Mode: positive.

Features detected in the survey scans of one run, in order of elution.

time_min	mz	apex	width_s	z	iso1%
11.51	515.315	4.1e0	5	-	-
11.51	440.366	2.0e0	4	-	-
11.52	154.987	2.4e1	5	-	-
11.52	403.131	3.0e0	6	-	-
11.52	329.266	2.0e0	4	-	-
11.53	111.984	2.1e1	16	-	-
11.53	532.338	1.5e1	5	-	-
11.53	113.019	1.3e1	3	-	-
11.53	167.982	4.1e0	5	-	-
11.53	182.971	2.5e1	7	-	-
11.53	558.155	8.1e0	3	-	-
11.53	100.958	5.1e0	2	-	-
11.53	174.953	3.0e0	5	-	-
11.54	143.963	3.1e1	8	-	-
11.54	142.954	4.1e0	5	-	-
11.56	124.966	4.2e0	5	-	-
11.56	309.018	3.0e0	5	-	-
11.56	155.989	3.0e0	5	-	-
11.56	542.315	3.0e0	5	-	-
11.57	140.996	1.8e1	5	-	-
11.57	204.145	4.1e0	5	-	-
11.57	185.990	3.0e0	6	-	-
11.57	433.065	2.0e0	4	-	-
11.58	128.953	3.3e1	13	-	-
11.58	596.285	7.1e0	5	-	-
11.59	158.008	1.3e1	3	-	-
11.59	597.301	8.1e0	8	-	-
11.59	144.981	7.3e0	7	-	-
11.59	114.974	5.8e0	3	-	-
11.59	309.206	5.1e0	3	-	-
11.59	113.509	3.0e0	3	-	-
11.59	101.507	8.1e0	5	-	-
11.59	558.182	7.1e0	4	-	-
11.59	163.993	7.1e0	3	-	-
11.59	125.963	6.9e0	3	-	-
11.60	111.520	3.0e1	20	-	-
11.61	469.236	1.6e1	3	-	-
11.61	280.241	4.1e0	7	-	-
11.63	488.250	1.3e1	5	-	-
11.63	452.227	6.1e0	2	-	-
11.63	112.356	2.0e0	5	-	-
11.64	568.206	1.4e1	4	-	-
11.64	663.224	3.0e0	4	-	-
11.65	113.014	1.5e1	7	-	-
11.65	501.148	2.0e0	4	-	-
11.66	597.301	8.1e0	8	-	-
11.66	130.004	6.1e0	4	-	-
11.67	102.089	4.1e0	3	-	-
11.68	128.950	2.8e1	7	-	-
11.68	114.969	6.1e0	4	-	-
11.68	101.005	5.1e0	4	-	-
11.68	309.201	4.1e0	6	-	-
11.69	115.966	2.5e1	20	-	-
11.69	130.970	2.3e1	6	-	-
11.69	182.967	2.0e1	3	-	-
11.69	479.299	1.9e1	5	-	-
11.69	258.886	8.1e0	4	-	-
11.69	178.987	7.1e0	7	-	-
11.69	185.995	7.0e0	4	-	-
11.69	279.233	2.8e1	8	-	-
11.69	149.957	3.0e0	6	-	-
11.70	117.953	9.1e0	4	-	-
11.71	184.986	3.8e1	8	-	-
11.71	158.006	1.5e1	4	-	-
11.71	109.523	5.1e0	3	-	-
11.71	111.927	3.0e0	6	-	-
11.72	165.989	1.2e1	3	-	-
11.72	156.990	1.1e1	2	-	-
11.72	642.646	3.0e0	3	-	-
11.73	149.929	6.1e0	4	-	-
11.74	112.517	2.1e1	18	-	-
11.74	101.071	9.1e0	5	-	-
11.75	100.012	1.1e1	8	-	-
11.75	139.021	3.0e0	4	-	-
11.75	243.885	1.5e1	6	-	-
11.76	353.270	3.9e1	6	-	-
11.76	568.216	9.4e0	4	-	-
11.76	102.126	6.7e0	9	-	-
11.76	480.270	2.0e0	3	-	-
11.77	108.022	5.5e0	4	-	-
11.77	112.775	2.0e0	4	-	-
11.78	117.968	1.0e1	7	-	-
11.79	140.993	2.0e1	3	-	-
11.79	142.965	5.1e0	4	-	-
11.80	145.950	2.1e1	5	-	-
11.80	654.259	2.0e0	6	-	-
11.80	130.963	1.5e1	6	-	-
11.80	151.954	3.0e0	4	-	-
11.80	139.019	3.0e0	2	-	-
11.81	143.965	3.2e1	5	-	-
11.81	101.509	7.1e0	8	-	-
11.81	161.972	4.1e0	5	-	-
11.81	108.963	4.1e0	2	-	-
11.82	110.519	7.1e0	5	-	-
11.82	547.356	3.0e0	3	-	-
11.83	149.950	6.2e0	4	-	-
11.83	199.988	3.0e0	3	-	-
11.84	241.883	2.5e1	7	-	-
11.85	139.988	4.1e1	5	-	-
11.85	165.982	1.8e1	5	-	-
11.85	335.258	1.3e1	4	-	-
11.85	140.957	1.1e1	6	-	-
11.85	124.961	9.3e0	7	-	-
11.85	178.994	9.1e0	8	-	-
11.86	127.963	4.1e0	3	-	-
11.86	654.259	2.0e0	6	-	-
11.86	159.963	1.2e1	6	-	-
11.86	579.309	9.1e0	3	-	-
11.86	111.743	2.0e0	4	-	-
11.87	145.953	1.4e1	4	-	-
11.87	496.342	1.4e1	3	-	-
11.87	102.009	5.1e0	4	-	-
11.87	117.928	3.0e0	5	-	-
11.88	243.888	1.6e1	5	-	-
11.88	279.241	1.6e1	4	-	-
11.88	100.959	6.1e0	4	-	-
11.88	161.979	5.1e0	7	-	-
11.88	172.976	3.0e0	5	-	-
11.89	188.975	6.1e0	4	-	-
11.89	122.963	4.1e0	3	-	-
11.89	111.622	3.0e0	5	-	-
11.91	115.965	2.5e1	13	-	-
11.91	128.954	2.3e1	15	-	-
11.91	113.014	2.1e1	7	-	-
11.91	111.519	3.3e1	9	-	-
11.91	213.886	6.1e0	6	-	-
11.91	112.951	5.1e0	3	-	-
11.91	497.343	3.0e0	4	-	-
11.92	380.336	2.9e1	6	-	-
11.92	142.988	1.3e1	7	-	-
11.92	411.352	1.1e1	6	-	-
11.92	109.022	7.1e0	2	-	-
11.93	396.338	3.9e1	8	-	-
11.93	423.325	2.0e1	4	-	-
11.94	352.307	9.1e0	10	-	-
11.95	440.357	3.8e1	6	-	-
11.95	141.957	3.8e1	2	-	-
11.95	424.354	2.4e1	7	-	-
11.95	349.299	1.2e1	2	-	-
11.95	100.969	6.1e0	4	-	-
11.96	358.268	1.3e1	3	-	-
11.96	282.907	7.1e0	5	-	-
11.97	379.312	3.7e1	9	-	-
11.97	437.350	6.1e0	4	-	-
11.97	114.020	4.1e0	8	-	-
11.98	445.318	3.6e1	10	-	-
11.98	397.339	1.4e1	4	-	-
11.98	101.008	7.1e0	5	-	-
11.98	183.969	5.1e0	5	-	-
11.99	498.390	1.8e1	4	-	-
11.99	367.314	1.1e1	4	-	-
11.99	138.980	8.1e0	4	-	-
11.99	114.071	4.1e0	3	-	-
12.00	158.001	1.2e1	3	-	-
12.01	579.291	1.2e1	4	-	-
12.01	471.250	7.1e0	4	-	-
12.01	201.970	3.0e0	5	-	-
12.02	440.363	3.3e1	2	-	-
12.02	380.337	2.8e1	5	1	37
12.02	140.991	2.5e1	6	-	-
12.02	108.022	4.1e0	6	-	-
12.02	101.071	1.3e1	8	-	-
12.02	169.973	1.0e1	4	-	-
12.03	497.349	3.1e1	3	-	-
12.03	402.286	1.0e1	4	-	-
12.03	111.959	3.2e0	6	-	-
12.04	101.509	7.1e0	4	-	-
12.04	482.411	3.0e0	6	-	-
12.04	113.516	3.0e0	4	-	-
12.05	440.357	3.6e1	6	-	-
12.05	410.352	3.0e1	14	-	-
12.05	125.968	8.1e0	6	-	-
12.05	139.026	4.1e0	3	-	-
12.05	114.020	4.1e0	8	-	-
12.05	485.164	2.0e0	5	-	-
12.06	112.966	1.1e1	6	-	-
12.06	166.986	5.1e0	3	-	-
12.07	305.279	7.1e0	4	-	-
12.07	101.964	4.1e0	9	-	-
12.07	621.138	2.0e0	5	-	-
12.08	484.394	2.0e1	3	-	-
12.08	349.302	1.6e1	5	-	-
12.08	437.343	6.1e0	9	-	-
12.08	100.963	6.2e0	4	-	-
12.08	499.412	6.1e0	5	-	-
12.08	509.311	4.1e0	4	-	-
12.08	185.983	3.0e0	4	-	-
12.10	380.342	3.2e1	3	-	-
12.10	371.282	2.0e1	4	-	-
12.10	102.131	7.1e0	3	-	-
12.11	357.265	3.3e1	5	-	-
12.11	402.290	1.2e1	3	-	-
12.11	256.923	8.1e0	4	-	-
12.11	108.958	5.2e0	4	-	-
12.12	114.010	9.1e0	6	-	-
12.12	101.505	7.5e0	7	-	-
12.12	109.525	6.1e0	4	-	-
12.12	127.969	5.4e0	5	-	-
12.12	472.338	3.0e0	5	-	-
12.13	137.962	1.2e1	7	-	-
